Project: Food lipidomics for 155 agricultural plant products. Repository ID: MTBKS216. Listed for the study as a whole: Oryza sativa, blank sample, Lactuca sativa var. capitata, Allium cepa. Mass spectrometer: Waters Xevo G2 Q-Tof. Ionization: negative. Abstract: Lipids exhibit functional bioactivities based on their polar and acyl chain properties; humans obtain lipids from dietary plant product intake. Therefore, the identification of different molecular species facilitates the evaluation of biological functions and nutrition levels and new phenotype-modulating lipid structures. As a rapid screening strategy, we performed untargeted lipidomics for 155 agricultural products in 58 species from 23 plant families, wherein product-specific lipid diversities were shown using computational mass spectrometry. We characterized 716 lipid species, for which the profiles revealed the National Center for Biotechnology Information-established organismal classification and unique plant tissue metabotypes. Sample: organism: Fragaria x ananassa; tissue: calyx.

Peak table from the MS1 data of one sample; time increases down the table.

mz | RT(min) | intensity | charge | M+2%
562.367 | 3.11 | 3.0e2 | - | -
719.451 | 3.11 | 2.3e2 | - | -
888.545 | 3.11 | 2.2e2 | - | -
843.549 | 3.11 | 5.0e2 | - | -
180.842 | 3.11 | 6.9e2 | - | -
134.894 | 3.11 | 1.7e2 | - | -
838.521 | 3.12 | 5.6e2 | - | -
671.469 | 3.12 | 3.0e2 | - | -
946.605 | 3.12 | 2.5e2 | - | -
930.618 | 3.12 | 1.4e2 | - | -
221.840 | 3.12 | 2.6e2 | - | -
536.338 | 3.13 | 2.0e2 | - | -
371.314 | 3.13 | 1.7e2 | - | -
643.435 | 3.13 | 3.2e2 | - | -
457.331 | 3.13 | 1.5e2 | - | -
839.525 | 3.13 | 6.3e2 | 1 | -
547.382 | 3.13 | 3.8e2 | - | -
669.452 | 3.13 | 1.2e2 | - | -
168.992 | 3.13 | 1.1e2 | - | -
535.341 | 3.14 | 5.5e2 | - | -
827.471 | 3.14 | 1.9e2 | - | -
802.461 | 3.14 | 1.6e2 | - | -
788.512 | 3.15 | 3.9e2 | 1 | -
836.521 | 3.15 | 2.4e2 | - | -
257.816 | 3.15 | 1.7e2 | - | -
322.714 | 3.16 | 4.0e2 | - | -
816.541 | 3.16 | 3.1e2 | - | -
744.497 | 3.16 | 1.5e2 | - | -
133.014 | 3.16 | 4.4e2 | - | -
610.403 | 3.16 | 4.3e2 | - | -
834.408 | 3.16 | 3.3e2 | - | -
197.810 | 3.16 | 5.3e2 | - | -
763.514 | 3.16 | 4.0e2 | - | -
852.517 | 3.16 | 2.2e2 | - | -
142.883 | 3.16 | 1.8e2 | - | -
344.998 | 3.16 | 1.2e2 | - | -
633.428 | 3.16 | 1.2e2 | - | -
835.536 | 3.17 | 5.6e2 | - | -
611.394 | 3.17 | 5.2e2 | - | -
764.528 | 3.17 | 2.1e2 | - | -
